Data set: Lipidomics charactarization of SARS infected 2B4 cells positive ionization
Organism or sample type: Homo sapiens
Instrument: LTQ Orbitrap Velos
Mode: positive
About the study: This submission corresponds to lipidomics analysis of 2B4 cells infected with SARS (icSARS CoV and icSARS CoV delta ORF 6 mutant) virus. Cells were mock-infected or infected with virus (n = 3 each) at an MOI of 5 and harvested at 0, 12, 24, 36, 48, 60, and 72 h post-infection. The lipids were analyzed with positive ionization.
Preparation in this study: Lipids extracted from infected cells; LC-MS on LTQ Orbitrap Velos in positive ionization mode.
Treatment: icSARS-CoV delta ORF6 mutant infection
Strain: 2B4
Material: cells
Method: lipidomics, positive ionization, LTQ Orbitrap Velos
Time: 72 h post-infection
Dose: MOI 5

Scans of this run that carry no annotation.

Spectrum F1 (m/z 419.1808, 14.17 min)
401.211 | 100
134.994 | 85
383.174 | 84
349.225 | 54
363.071 | 43
345.172 | 33
317.138 | 20
373.192 | 13
375.249 | 13
348.216 | 12
400.299 | 10
267.103 | 10
402.213 | 10
288.222 | 10
359.180 | 9
325.197 | 9
107.074 | 8
391.191 | 7
347.181 | 7
374.335 | 7
269.113 | 6
403.079 | 6
304.283 | 5
265.142 | 5
319.159 | 5
119.040 | 4
275.123 | 4
120.072 | 4

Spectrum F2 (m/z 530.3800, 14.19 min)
389.259 | 100
513.281 | 27
500.868 | 24
459.676 | 21
512.330 | 19
132.079 | 18
388.254 | 17
387.298 | 17
521.289 | 13
522.137 | 12
495.268 | 10
259.101 | 9
485.251 | 4
494.115 | 4
486.341 | 3
184.057 | 3
474.251 | 2
429.310 | 2
437.301 | 2
511.680 | 2
292.213 | 2
484.305 | 2
403.294 | 2
404.233 | 2
291.142 | 2
487.268 | 2
397.253 | 2
419.344 | 2

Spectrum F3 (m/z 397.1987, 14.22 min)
263.065 | 100
119.052 | 32
199.060 | 18
217.056 | 13
207.045 | 11
171.073 | 7
173.008 | 7
133.007 | 6
149.052 | 6
135.009 | 5
245.060 | 5
263.714 | 5
157.038 | 5
185.051 | 4
277.078 | 4
237.114 | 3
113.017 | 2
379.172 | 2
177.067 | 2
145.027 | 2
128.996 | 1
111.091 | 1
249.075 | 1
291.087 | 1
215.060 | 1
227.042 | 1
187.078 | 1

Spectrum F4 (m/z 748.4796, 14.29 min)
184.072 | 100
385.271 | 28
185.076 | 19
186.076 | 6
202.993 | 5
217.002 | 5
153.811 | 5
435.902 | 5
117.057 | 5
575.914 | 5
738.359 | 5
107.914 | 4
465.113 | 4
130.126 | 4
167.983 | 4
653.593 | 4
254.265 | 4

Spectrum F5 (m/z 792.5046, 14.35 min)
749.529 | 100
651.517 | 54
607.569 | 24
184.024 | 10
606.567 | 4
705.508 | 4
748.903 | 4
775.460 | 3
774.370 | 3
605.624 | 3
733.505 | 2
652.180 | 2
757.454 | 1
750.697 | 1

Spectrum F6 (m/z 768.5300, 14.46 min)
751.497 | 100
708.502 | 16
750.551 | 14
627.553 | 12
707.519 | 4
752.194 | 4
663.479 | 1
291.186 | 1
292.174 | 1
709.462 | 1
625.393 | 1

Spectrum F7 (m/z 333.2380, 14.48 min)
263.125 | 100
315.208 | 67
233.146 | 27
333.241 | 26
314.302 | 21
277.161 | 17
287.233 | 11
303.308 | 11
305.227 | 10
263.733 | 10
275.205 | 9
297.284 | 6
270.275 | 6
316.168 | 6
247.142 | 5
207.151 | 4
151.074 | 4
179.086 | 4
249.205 | 4
245.162 | 4
273.233 | 4
259.158 | 3
291.153 | 3
289.314 | 3
251.144 | 2
189.130 | 2
250.209 | 2
133.003 | 2

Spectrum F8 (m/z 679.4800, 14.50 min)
662.441 | 100
619.455 | 21
661.551 | 21
663.107 | 4
618.478 | 3
536.334 | 1
574.410 | 1
291.185 | 1
292.195 | 1
336.240 | 1
335.213 | 1

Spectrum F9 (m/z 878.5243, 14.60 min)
843.436 | 100
271.008 | 86
385.001 | 29
499.093 | 15
229.042 | 10
861.539 | 8
860.449 | 7
613.342 | 7
457.282 | 6
801.524 | 6
403.238 | 5
571.353 | 5
517.291 | 5
727.446 | 4
687.308 | 4
343.242 | 3
815.555 | 3
729.550 | 3
685.556 | 2
289.152 | 2
631.435 | 2
383.868 | 2
497.693 | 2
726.704 | 2
693.484 | 2
612.299 | 1
573.343 | 1
742.617 | 1

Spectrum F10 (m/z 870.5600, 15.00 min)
853.431 | 100
810.561 | 24
291.174 | 13
235.061 | 13
292.258 | 12
236.069 | 7
336.259 | 6
279.128 | 6
335.229 | 6
495.967 | 5
293.170 | 5
247.173 | 5
703.320 | 3
337.239 | 3
280.093 | 3
854.283 | 3
237.063 | 3
190.998 | 3
299.189 | 3
323.151 | 3
685.619 | 3
324.195 | 3
809.592 | 2
727.462 | 2
339.974 | 2
412.171 | 2
273.312 | 2
255.110 | 2

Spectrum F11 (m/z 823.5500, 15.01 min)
763.530 | 100
806.510 | 56
807.525 | 13
291.181 | 7
235.061 | 5
335.243 | 4
279.073 | 3
247.262 | 2
681.428 | 2
764.555 | 1
317.272 | 1
323.195 | 1
299.155 | 1

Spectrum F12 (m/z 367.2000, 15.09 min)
367.199 | 100
297.122 | 85
331.223 | 64
261.145 | 25
269.127 | 7
315.132 | 6
339.205 | 6
303.228 | 5
233.150 | 3
279.156 | 2
285.122 | 1

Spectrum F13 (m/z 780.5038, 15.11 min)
763.538 | 100
720.514 | 59
291.199 | 18
235.066 | 15
335.224 | 10
719.549 | 7
279.077 | 6
762.642 | 6
637.348 | 5
247.168 | 4
323.128 | 3
317.208 | 3
191.057 | 3
367.174 | 2
299.153 | 2
255.131 | 2
305.200 | 2
721.483 | 2
273.194 | 2
175.041 | 2
411.168 | 2
343.198 | 1
639.561 | 1
289.226 | 1
379.234 | 1
455.247 | 1
309.135 | 1
745.450 | 1

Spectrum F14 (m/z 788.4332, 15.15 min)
753.366 | 100
677.342 | 34
184.000 | 17
603.522 | 11
419.173 | 8
393.181 | 5
753.974 | 4
619.323 | 4
659.372 | 2
375.181 | 2
184.937 | 1
637.325 | 1

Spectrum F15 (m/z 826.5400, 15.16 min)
808.510 | 100
809.518 | 66
235.046 | 29
291.195 | 27
292.165 | 25
627.529 | 15
335.226 | 14
336.205 | 13
236.069 | 12
279.080 | 11
766.506 | 8
682.368 | 8
280.070 | 7
247.156 | 7
191.041 | 6
323.118 | 5
293.172 | 5
248.134 | 5
299.125 | 5
324.136 | 4
367.138 | 4
683.377 | 4
318.214 | 4
317.278 | 4
300.150 | 4
237.045 | 4
411.189 | 4
175.042 | 3

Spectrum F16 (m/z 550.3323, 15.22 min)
533.332 | 100
507.231 | 47
265.119 | 23
541.342 | 14
532.341 | 9
541.974 | 8
506.217 | 7
409.306 | 3
445.292 | 3
463.134 | 3

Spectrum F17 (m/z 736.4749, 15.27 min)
719.432 | 100
676.484 | 45
291.177 | 17
235.044 | 11
335.222 | 9
593.308 | 7
279.076 | 6
247.138 | 4
720.100 | 4
675.536 | 4
323.077 | 3
191.045 | 3
299.151 | 2
317.200 | 2
367.162 | 2
255.093 | 2
305.182 | 2
273.155 | 1
174.999 | 1
289.193 | 1
411.263 | 1
343.153 | 1
631.462 | 1
379.292 | 1
385.217 | 1
208.995 | 1

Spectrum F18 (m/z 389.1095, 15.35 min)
351.203 | 100
353.204 | 92
352.208 | 27
315.227 | 21
333.124 | 15
177.129 | 14
218.119 | 12
120.147 | 11
136.151 | 11
92.964 | 11
323.748 | 10
229.147 | 10
249.760 | 10
115.086 | 10

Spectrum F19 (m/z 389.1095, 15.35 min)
371.191 | 100
353.216 | 58
297.076 | 42
333.164 | 40
351.258 | 26
315.201 | 21
361.109 | 18
370.273 | 15
352.280 | 15
343.210 | 14
372.131 | 14
342.270 | 11
332.243 | 10
317.209 | 10
380.425 | 9
329.271 | 9
319.236 | 8
137.058 | 6
354.236 | 6
347.232 | 6
345.272 | 6
289.125 | 5
220.987 | 4
314.201 | 4
287.172 | 4
195.013 | 4
209.093 | 4
298.267 | 4

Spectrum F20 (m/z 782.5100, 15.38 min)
765.474 | 100
764.475 | 87
291.174 | 36
235.046 | 35
723.508 | 34
292.174 | 33
336.190 | 19
236.044 | 17
335.208 | 16
279.096 | 15
638.324 | 11
280.087 | 10
293.173 | 9
191.018 | 9
247.133 | 9
248.133 | 8
639.329 | 7
337.203 | 7
323.092 | 7
599.487 | 6
237.057 | 6
324.112 | 5
367.096 | 5
766.150 | 5
184.015 | 5
318.282 | 5
368.138 | 5
317.181 | 5

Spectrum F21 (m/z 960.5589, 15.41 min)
943.558 | 100
283.011 | 49
291.146 | 48
335.204 | 25
327.035 | 19
247.123 | 16
317.172 | 12
942.504 | 11
817.442 | 10
239.008 | 9
299.136 | 8
343.225 | 7
415.104 | 6
279.165 | 6
235.050 | 6
459.221 | 6
503.235 | 5
289.251 | 5
547.257 | 5
219.045 | 4
273.279 | 4
255.125 | 4
371.229 | 4
309.234 | 3
635.320 | 3
361.265 | 3
261.191 | 3
469.298 | 3

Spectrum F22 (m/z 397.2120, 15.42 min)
297.076 | 100
119.051 | 62
263.068 | 56
271.094 | 45
379.195 | 41
133.004 | 41
247.079 | 38
361.223 | 12
367.156 | 10
199.066 | 7
351.186 | 6
341.137 | 6
369.174 | 5
217.049 | 4
277.148 | 4
207.097 | 4
327.123 | 3
171.046 | 3
291.212 | 3
173.011 | 3
185.097 | 2
135.006 | 2
315.113 | 2
245.111 | 2
187.057 | 2
388.688 | 2
337.072 | 2
157.112 | 2

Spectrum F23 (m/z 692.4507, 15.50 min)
675.449 | 100
632.459 | 31
291.207 | 14
235.061 | 10
335.201 | 9
549.297 | 8
279.099 | 5
676.056 | 4
674.503 | 3
323.118 | 3
247.165 | 3
631.501 | 3
191.009 | 2
367.145 | 2
299.153 | 2
255.106 | 2
305.189 | 2
317.213 | 2
209.080 | 1
587.455 | 1
147.014 | 1
175.059 | 1
165.032 | 1
535.280 | 1
177.060 | 1

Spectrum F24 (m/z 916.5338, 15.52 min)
899.477 | 100
283.005 | 58
291.160 | 50
335.163 | 28
327.031 | 19
247.122 | 13
773.320 | 10
239.023 | 10
317.246 | 10
371.147 | 9
343.134 | 7
299.193 | 7
279.157 | 6
255.068 | 6
235.012 | 6
415.179 | 6
195.015 | 6
289.225 | 5
547.276 | 5
459.198 | 4
219.003 | 4
503.235 | 4
273.177 | 4
323.184 | 3
379.232 | 3
591.313 | 3
319.250 | 3
469.367 | 3

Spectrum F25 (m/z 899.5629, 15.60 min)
748.542 | 100
808.551 | 57
660.577 | 46
572.411 | 44
528.393 | 43
616.453 | 27
764.528 | 26
296.156 | 23
484.345 | 23
792.572 | 21
751.426 | 20
340.183 | 19
765.478 | 19
704.500 | 18
428.287 | 17
440.337 | 17
720.523 | 16
515.325 | 16
471.319 | 16
882.508 | 14
384.230 | 14
472.306 | 13
516.329 | 11
779.476 | 11
676.473 | 10
427.316 | 10
559.330 | 10
632.472 | 9

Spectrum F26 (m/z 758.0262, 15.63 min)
340.002 | 100
184.072 | 91
189.878 | 9
428.950 | 8
90.103 | 8
158.925 | 8
194.801 | 7

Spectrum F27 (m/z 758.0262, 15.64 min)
339.958 | 100
183.980 | 52
740.664 | 25
739.410 | 8
281.095 | 5
698.489 | 5
711.407 | 4
741.464 | 4
503.083 | 4
616.828 | 3
429.064 | 3
697.369 | 3
603.569 | 3
659.482 | 2
712.337 | 2
687.382 | 2
617.739 | 2
749.161 | 2
430.781 | 2
721.388 | 2
660.545 | 2
723.341 | 2
340.771 | 2
516.842 | 2
573.580 | 2
730.418 | 2
294.353 | 2
722.411 | 2

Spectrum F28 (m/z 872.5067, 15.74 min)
855.510 | 100
291.181 | 59
283.015 | 57
335.199 | 32
327.048 | 20
729.365 | 18
247.129 | 14
238.962 | 13
317.200 | 10
299.119 | 10
194.972 | 10
371.136 | 10
235.120 | 9
546.251 | 8
854.773 | 8
289.182 | 8
415.127 | 8
273.251 | 7
255.117 | 7
279.090 | 6
459.136 | 6
705.373 | 6
343.200 | 6
503.179 | 5
761.459 | 5
687.619 | 4
323.127 | 4
219.056 | 4

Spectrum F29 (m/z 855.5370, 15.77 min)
704.516 | 100
764.536 | 58
528.401 | 50
616.456 | 40
572.441 | 37
484.385 | 36
471.334 | 24
296.157 | 24
721.436 | 24
440.323 | 23
748.553 | 23
340.208 | 22
720.532 | 21
707.432 | 19
660.487 | 18
676.450 | 17
384.243 | 17
515.390 | 16
428.276 | 15
559.352 | 14
472.317 | 14
838.518 | 14
735.474 | 13
310.199 | 12
792.478 | 11
354.232 | 10
837.529 | 10
588.440 | 10

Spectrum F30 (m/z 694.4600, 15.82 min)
677.453 | 100
292.190 | 16
291.195 | 15
235.081 | 14
551.351 | 12
336.234 | 10
293.211 | 10
236.059 | 9
337.218 | 8
335.216 | 7
676.643 | 6
550.332 | 6
279.080 | 6
280.103 | 5
237.079 | 5
190.992 | 5
247.163 | 5
678.158 | 4
281.116 | 4
248.166 | 3
324.223 | 3
255.095 | 3
323.161 | 2
192.046 | 2
368.193 | 2
589.507 | 2
146.993 | 2
193.093 | 2
